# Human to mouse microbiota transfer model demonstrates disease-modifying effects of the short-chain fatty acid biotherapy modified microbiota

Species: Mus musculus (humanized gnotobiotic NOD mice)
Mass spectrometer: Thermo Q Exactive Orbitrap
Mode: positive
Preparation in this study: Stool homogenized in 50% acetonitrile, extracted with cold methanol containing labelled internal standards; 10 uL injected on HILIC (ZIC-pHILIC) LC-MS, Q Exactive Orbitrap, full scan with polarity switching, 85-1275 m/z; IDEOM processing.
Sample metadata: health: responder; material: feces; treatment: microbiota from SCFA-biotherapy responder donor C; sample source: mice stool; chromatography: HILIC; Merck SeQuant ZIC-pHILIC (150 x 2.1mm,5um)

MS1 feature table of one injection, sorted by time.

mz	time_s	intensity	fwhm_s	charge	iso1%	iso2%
361.1394	546	1.1e6	52	-	-	-
210.0878	547	4.2e6	22	-	-	-
263.1238	547	3.7e6	28	-	-	-
316.1385	547	1.5e6	55	-	-	-
296.1620	547	1.5e6	22	-	-	-
285.1073	547	1.3e6	23	-	-	-
322.1130	547	1.2e6	48	-	-	-
382.2083	547	1.1e6	43	-	-	-
186.1242	547	9.9e5	23	-	-	-
246.0871	548	4.0e6	15	-	-	-
117.0548	548	3.0e6	16	-	-	-
245.1130	548	2.3e6	59	-	-	-
168.1023	549	1.2e6	14	-	-	-
124.0396	549	1.2e6	27	-	-	-
250.1293	549	3.0e6	22	-	-	-
278.1150	549	1.3e6	27	-	-	-
159.0768	550	2.7e6	14	-	-	-
332.1598	550	2.6e6	18	-	-	-
333.1644	550	1.2e6	16	-	-	-
410.1556	550	1.1e6	22	-	-	-
208.0834	550	1.1e6	31	-	-	-
176.1286	551	2.7e6	38	-	-	-
219.0979	551	2.0e6	63	-	-	-
349.1400	551	1.7e6	30	-	-	-
264.1232	551	1.2e6	46	-	-	-
400.1592	551	1.1e6	14	-	-	-
349.1607	552	2.8e6	32	-	-	-
336.1921	552	2.0e6	17	-	-	-
150.1128	552	1.8e6	16	-	-	-
341.2629	552	1.5e6	44	-	-	-
232.0874	552	1.3e6	17	-	-	-
364.1522	552	1.3e6	11	-	-	-
338.1233	552	1.2e6	47	-	-	-
146.0603	553	2.5e6	16	-	-	-
185.0814	553	9.8e5	54	-	-	-
308.1358	554	3.0e6	22	-	-	-
176.0711	554	2.4e6	14	-	-	-
360.1650	554	1.8e6	46	-	-	-
328.1381	554	1.6e6	6	-	-	-
344.1334	554	1.4e6	11	-	-	-
286.1069	554	1.1e6	18	-	-	-
355.1501	554	1.1e6	18	-	-	-
298.1468	554	1.1e6	9	-	-	-
587.0708	554	1.0e6	14	-	-	-
164.0922	555	4.6e6	23	-	-	-
433.1117	555	1.9e6	16	-	-	-
556.1670	555	1.8e6	12	-	-	-
215.0816	555	1.2e6	11	-	-	-
208.1184	556	5.2e6	16	-	-	-
284.1247	556	5.1e6	52	-	-	-
218.1391	556	4.2e6	15	-	-	-
99.0441	556	4.0e6	17	-	-	-
617.1908	556	2.1e6	51	-	-	-
175.1082	556	2.0e6	27	-	-	-
358.1626	556	1.4e6	15	-	-	-
406.2088	556	1.4e6	20	-	-	-
220.1085	556	1.2e6	16	-	-	-
346.1766	556	1.1e6	16	-	-	-
286.1417	557	3.7e6	17	-	-	-
293.1107	557	2.7e6	13	-	-	-
216.1233	557	2.6e6	50	-	-	-
257.1499	557	2.3e6	14	-	-	-
179.0820	557	2.0e6	16	-	-	-
467.2509	557	1.7e6	21	-	-	-
525.3081	557	1.5e6	22	1	50	-
568.8009	557	1.3e6	17	2	78	-
359.1812	557	1.3e6	16	-	-	-
276.1075	557	1.1e6	34	-	-	-
293.1863	557	9.8e5	16	-	-	-
172.1084	558	3.5e6	17	-	-	-
338.1715	558	2.4e6	13	-	-	-
409.1726	558	2.4e6	23	-	-	-
216.0697	558	1.7e6	16	-	-	-
356.1471	558	1.3e6	8	-	-	-
366.2141	558	1.3e6	16	-	-	-
137.0571	558	1.2e6	9	-	-	-
334.1290	558	1.1e6	20	-	-	-
184.0610	559	4.2e6	16	-	-	-
262.0805	559	1.1e6	11	-	-	-
138.0432	559	2.4e6	13	-	-	-
489.1714	559	1.8e6	5	-	-	-
232.0611	559	1.3e6	15	-	-	-
505.1801	559	1.2e6	6	-	-	-
835.8911	559	9.6e5	8	-	-	-
208.0643	560	3.1e6	31	-	-	-
269.1495	560	2.5e6	24	-	-	-
329.1832	560	1.9e6	18	-	-	-
276.1581	560	1.7e6	22	-	-	-
217.1080	560	1.6e6	23	-	-	-
218.0927	560	1.5e6	18	-	-	-
291.1076	560	1.3e6	26	-	-	-
322.1435	560	1.2e6	15	-	-	-
229.0820	560	9.9e5	20	-	-	-
154.0866	561	4.1e6	16	-	-	-
241.1015	561	1.6e6	20	-	-	-
142.0502	561	1.2e6	17	-	-	-
523.2266	561	1.1e6	12	-	-	-
119.0354	561	1.1e6	10	-	-	-
241.0710	562	4.9e6	19	-	-	-
126.0221	562	2.0e6	10	-	-	-
374.2368	562	1.4e6	46	-	-	-
198.1132	562	1.4e6	24	-	-	-
263.1028	562	1.1e6	36	-	-	-
364.1872	562	9.8e5	56	-	-	-
111.0441	563	3.0e6	15	-	-	-
168.0330	563	1.9e6	13	-	-	-
369.1398	563	1.3e6	30	-	-	-
376.1713	564	1.2e6	32	-	-	-
188.0381	564	1.2e6	16	-	-	-
456.1197	564	1.1e6	23	-	-	-
262.1654	565	5.0e6	17	1	14	-
225.0872	565	1.4e6	27	-	-	-
433.1353	565	1.2e6	17	-	-	-
245.1387	565	9.8e5	12	-	-	-
378.1186	565	9.6e5	17	-	-	-
334.0926	566	2.4e6	17	-	-	-
227.1281	566	1.4e6	43	-	-	-
186.1130	566	1.4e6	25	-	-	-
359.1586	566	1.3e6	44	-	-	-
110.0602	566	1.3e6	15	-	-	-
318.1819	566	9.7e5	36	-	-	-
455.1166	567	4.9e6	22	-	-	-
354.2029	567	1.8e6	32	-	-	-
209.0540	567	1.6e6	13	-	-	-
324.1674	567	1.2e6	9	-	-	-
298.1487	567	9.7e5	10	-	-	-
295.1276	568	4.7e6	40	-	-	-
244.0816	568	1.6e6	53	-	-	-
383.1458	568	1.4e6	34	-	-	-
356.1899	568	1.4e6	17	-	-	-
326.1559	568	1.2e6	21	-	-	-
252.1086	568	1.1e6	35	-	-	-
288.1240	568	1.1e6	20	-	-	-
295.1041	568	1.1e6	18	-	-	-
225.1237	569	3.3e6	18	-	-	-
224.1034	569	3.2e6	17	-	-	-
215.0673	569	2.9e6	13	-	-	-
242.1586	569	2.1e6	16	-	-	-
196.0834	569	1.6e6	13	-	-	-
267.1206	569	1.5e6	14	-	-	-
360.1287	569	1.2e6	26	-	-	-
367.1492	569	1.1e6	19	-	-	-
326.1225	569	3.7e6	37	-	-	-
113.0347	569	2.6e6	14	-	-	-
379.1715	569	1.8e6	27	-	-	-
277.0857	569	1.3e6	26	-	-	-
183.0849	569	9.8e5	19	-	-	-
339.1544	570	2.3e6	74	-	-	-
396.1917	570	1.8e6	19	-	-	-
233.1134	570	1.6e6	15	-	-	-
209.1180	570	1.3e6	23	-	-	-
458.1930	570	9.6e5	7	-	-	-
216.1346	571	5.1e6	16	-	-	-
162.0764	571	4.5e6	39	-	-	-
347.1575	571	2.6e6	38	1	25	-
278.1024	571	1.3e6	24	-	-	-
415.1813	571	1.1e6	11	-	-	-
332.1337	571	1.1e6	88	-	-	-
400.1598	571	1.0e6	13	-	-	-
152.0709	572	4.3e6	15	-	-	-
387.1758	572	2.5e6	33	-	-	-
310.1495	572	1.3e6	20	-	-	-
380.1803	572	1.1e6	18	-	-	-
314.1216	573	2.5e6	51	-	-	-
518.2091	573	1.6e6	17	-	-	-
308.1146	573	1.5e6	28	-	-	-
385.1722	573	1.4e6	43	-	-	-
323.1605	573	1.2e6	48	-	-	-
265.1039	573	1.1e6	31	-	-	-
212.1040	574	2.3e6	21	-	-	-
394.1614	574	1.7e6	16	-	-	-
264.1449	574	1.3e6	37	-	-	-
235.1081	574	1.2e6	68	-	-	-
324.1446	574	1.2e6	14	-	-	-
233.0923	574	1.0e6	36	-	-	-
296.1350	575	5.2e6	21	-	-	-
390.1871	575	2.7e6	16	-	-	-
351.1551	575	1.3e6	20	-	-	-
229.1789	575	1.2e6	12	-	-	-
247.0814	575	1.2e6	27	-	-	-
412.1692	575	1.2e6	15	-	-	-
274.1290	576	4.0e6	47	-	-	-
309.1444	576	3.4e6	21	-	-	-
286.0925	576	2.0e6	19	-	-	-
172.0608	576	1.2e6	23	-	-	-
205.1188	577	3.4e6	26	-	-	-
132.0657	577	1.0e6	15	-	-	-
213.1237	578	5.1e6	18	-	-	-
333.1159	578	3.6e6	23	-	-	-
216.1434	578	2.0e6	27	-	-	-
231.1142	578	2.0e6	20	-	-	-
120.0657	579	1.6e6	25	-	-	-
241.0819	579	1.4e6	32	-	-	-
299.1605	579	1.4e6	24	-	-	-
276.1338	579	1.2e6	21	-	-	-
331.1289	579	9.8e5	5	-	-	-
338.1461	580	2.1e6	29	-	-	-
170.0927	580	1.5e6	12	-	-	-
250.0935	580	1.4e6	21	-	-	-
424.1735	580	9.8e5	11	-	-	-
270.1333	580	3.3e6	60	-	-	-
240.0866	580	2.8e6	61	-	-	-
436.1837	580	2.6e6	15	-	-	-
278.0640	580	1.9e6	12	-	-	-
345.1657	580	1.5e6	40	-	-	-
166.0503	580	1.5e6	30	-	-	-
317.1344	580	1.3e6	39	-	-	-
525.2678	581	1.3e6	31	-	-	-
238.0827	582	3.9e6	20	-	-	-
238.0711	582	2.5e6	21	-	-	-
203.1031	582	2.3e6	19	-	-	-
207.1062	582	1.9e6	20	-	-	-
249.0857	582	1.7e6	69	-	-	-
100.0394	582	1.5e6	14	-	-	-
266.1138	582	1.3e6	38	-	-	-
254.1239	583	2.5e6	21	-	-	-
231.1343	583	2.2e6	39	-	-	-
330.2141	583	1.8e6	16	-	-	-
141.1137	583	1.3e6	54	-	-	-
298.1486	583	1.1e6	15	-	-	-
586.1770	584	2.4e6	40	1	31	-
177.0664	584	2.2e6	15	-	-	-
421.1610	584	1.5e6	11	-	-	-
372.1599	584	9.6e5	13	-	-	-
329.1464	585	1.5e6	54	-	-	-
178.0538	585	1.1e6	14	-	-	-
210.1131	586	2.5e6	26	-	-	-
191.1030	587	1.2e6	17	-	-	-
178.0714	587	1.1e6	39	-	-	-
222.0790	588	3.0e6	31	-	-	-
138.0552	588	2.6e6	12	-	-	-
325.1758	588	2.4e6	21	-	-	-
217.0715	588	1.5e6	25	-	-	-
212.1398	588	1.4e6	17	-	-	-
168.0771	588	1.4e6	15	-	-	-
341.1331	588	1.1e6	22	-	-	-
259.0799	589	2.2e6	21	-	-	-
344.1826	589	2.1e6	40	-	-	-
245.0772	589	2.0e6	16	-	-	-
202.0716	589	1.7e6	31	-	-	-
264.0732	589	1.6e6	18	-	-	-
387.2718	589	1.3e6	25	-	-	-
357.1653	589	1.1e6	52	-	-	-
134.0814	589	9.9e5	22	-	-	-
237.1600	590	3.1e6	23	-	-	-
113.0347	590	2.3e6	16	-	-	-
626.3238	590	1.4e6	12	-	-	-
293.1238	590	1.1e6	26	-	-	-
383.1817	590	1.1e6	39	-	-	-
243.0973	590	1.0e6	35	-	-	-
410.1576	590	1.0e6	17	-	-	-
154.0868	590	3.9e6	14	-	-	-
171.1132	590	2.4e6	70	-	-	-
209.0927	590	1.7e6	19	-	-	-
153.0662	590	1.1e6	30	-	-	-
291.1338	590	1.1e6	36	-	-	-
416.1552	590	1.0e6	16	-	-	-
218.1222	590	9.6e5	23	-	-	-
414.1398	591	1.3e6	23	-	-	-
111.0555	591	9.7e5	89	-	-	-
286.1282	592	5.0e6	20	-	-	-
167.0377	592	4.7e6	32	-	-	-
253.1185	592	4.2e6	35	-	-	-
292.1403	592	2.8e6	65	-	-	-
103.0543	592	2.6e6	13	-	-	-
131.0494	592	1.9e6	15	-	-	-
118.0653	592	1.7e6	16	-	-	-
377.1353	592	1.1e6	21	-	-	-
435.1876	592	1.1e6	10	-	-	-
371.1818	592	1.0e6	16	-	-	-
363.1541	592	9.7e5	43	-	-	-
164.0746	593	2.7e6	15	-	-	-
232.1296	593	2.2e6	19	-	-	-
161.0924	593	2.0e6	15	-	-	-
625.8229	593	1.2e6	20	-	-	-
444.1859	593	1.2e6	14	1	46	-
305.1709	594	2.9e6	23	-	-	-
314.1733	594	2.2e6	11	-	-	-
166.1065	594	1.4e6	15	-	-	-
288.1247	594	1.2e6	18	-	-	-
196.1084	594	1.1e6	12	-	-	-
341.1480	594	9.8e5	15	-	-	-
392.1816	595	4.9e6	19	1	22	-
129.1049	595	3.3e6	15	-	-	-
246.0980	595	2.8e6	116	-	-	-
149.0601	595	2.0e6	15	-	-	-
309.1814	595	1.4e6	24	-	-	-
276.1448	595	1.3e6	24	-	-	-
208.0610	595	1.1e6	44	-	-	-
389.2399	596	2.3e6	23	-	-	-
311.1601	596	2.3e6	37	-	-	-
209.1285	596	1.1e6	19	-	-	-
402.1765	596	1.1e6	8	-	-	-
171.0655	596	9.8e5	23	-	-	-
126.0663	597	2.4e6	13	-	-	-
302.1549	597	1.2e6	18	-	-	-
598.2135	597	1.2e6	13	-	-	-
291.1194	597	1.1e6	19	-	-	-
476.2122	597	1.1e6	16	-	-	-
378.1183	597	1.0e6	30	-	-	-
355.1497	597	1.0e6	43	-	-	-
175.1234	598	3.1e6	15	-	-	-
426.2238	598	3.1e6	18	-	-	-
166.1014	598	2.1e6	9	-	-	-
166.0670	598	1.5e6	11	-	-	-
554.2024	598	1.3e6	13	-	-	-
207.0799	598	1.2e6	24	-	-	-
379.1926	598	1.1e6	13	-	-	-
376.1705	598	1.1e6	14	-	-	-
417.2461	598	1.0e6	24	-	-	-
270.1094	599	3.4e6	28	-	-	-
167.0825	599	2.8e6	14	-	-	-
282.1339	599	1.6e6	25	-	-	-
208.0833	599	1.5e6	21	-	-	-
257.1504	599	1.2e6	30	-	-	-
396.1775	599	1.0e6	9	-	-	-
277.1166	599	4.5e6	19	-	-	-
229.1439	599	1.3e6	11	-	-	-
219.1137	599	1.2e6	10	-	-	-
190.0981	600	4.4e6	15	-	-	-
332.1711	600	1.4e6	17	-	-	-
241.0708	600	1.3e6	24	-	-	-
183.0770	601	1.9e6	28	-	-	-
148.1124	601	1.2e6	18	-	-	-
381.1662	601	1.1e6	55	-	-	-
247.1547	601	9.6e5	9	-	-	-
206.0663	602	4.1e6	16	-	-	-
230.9938	602	1.5e6	13	-	-	-
455.1170	603	2.9e6	17	-	-	-
238.1282	603	2.2e6	13	-	-	-
193.0976	603	1.8e6	21	-	-	-
359.2654	603	1.5e6	19	-	-	-
266.1249	603	1.3e6	7	-	-	-
252.9757	603	1.2e6	12	-	-	-
280.1044	603	1.1e6	42	-	-	-
228.1340	603	9.7e5	9	-	-	-
209.0119	604	5.2e6	14	-	-	-
389.1231	604	2.3e6	14	1	39	-
358.1620	604	2.2e6	48	-	-	-
201.0958	604	2.1e6	15	-	-	-
411.1056	604	1.2e6	19	-	-	-
349.1397	604	1.1e6	34	-	-	-
497.1345	605	3.8e6	22	1	23	-
314.1596	605	2.3e6	50	-	-	-
514.1607	605	1.3e6	22	-	-	-
100.0757	605	9.8e5	8	-	-	-
195.0882	606	4.3e6	14	-	-	-
304.1651	606	2.9e6	25	-	-	-
172.0972	606	2.8e6	33	-	-	-
199.1081	606	2.3e6	15	-	-	-
127.0392	606	1.8e6	20	-	-	-
319.1507	606	1.6e6	20	-	-	-
451.1652	606	1.5e6	15	-	-	-
302.1221	606	1.5e6	15	-	-	-
201.1239	606	1.3e6	57	-	-	-
224.1144	607	3.8e6	16	-	-	-
137.0271	607	2.5e6	24	-	-	-
329.1342	607	2.2e6	19	-	-	-
335.0956	607	1.7e6	21	-	-	-
268.0810	607	1.5e6	23	-	-	-
264.1093	607	1.2e6	58	-	-	-
331.1500	607	1.1e6	76	-	-	-
306.1328	607	1.1e6	32	-	-	-
420.1495	607	9.6e5	14	-	-	-
541.3395	608	3.4e6	46	1	38	-
238.1550	608	1.4e6	15	-	-	-
398.1680	608	9.7e5	33	-	-	-
256.1294	609	2.0e6	13	-	-	-
199.0805	609	1.3e6	23	-	-	-
379.2959	609	1.0e6	80	-	-	-
186.1130	609	2.8e6	15	-	-	-
337.1388	609	2.3e6	25	-	-	-
243.1069	609	1.5e6	69	-	-	-
172.1086	609	1.2e6	25	-	-	-
277.1400	609	1.0e6	34	-	-	-
298.1492	609	1.0e6	19	-	-	-
184.0973	610	4.0e6	18	-	-	-
204.1133	610	1.5e6	14	-	-	-
273.1169	610	1.1e6	31	-	-	-
234.1338	610	1.1e6	27	-	-	-
260.1327	611	3.7e6	20	-	-	-
159.0280	611	3.4e6	13	-	-	-
353.1341	611	1.0e6	24	-	-	-
114.0664	612	4.8e6	14	-	-	-
364.1359	612	4.4e6	9	-	-	-
200.1288	612	1.8e6	19	-	-	-
243.0870	612	1.7e6	23	-	-	-
282.0978	612	1.6e6	23	-	-	-
306.1552	612	1.4e6	21	-	-	-
485.2516	612	1.2e6	14	-	-	-
112.0642	612	1.2e6	5	-	-	-
138.0434	612	1.2e6	12	-	-	-
335.1450	612	1.1e6	30	-	-	-
356.0744	612	1.0e6	17	-	-	-
220.1185	613	4.2e6	53	-	-	-
366.1399	613	2.3e6	40	-	-	-
430.1814	613	1.5e6	22	-	-	-
350.1825	613	1.5e6	17	-	-	-
454.1941	613	1.5e6	15	-	-	-
203.1032	613	1.1e6	20	-	-	-
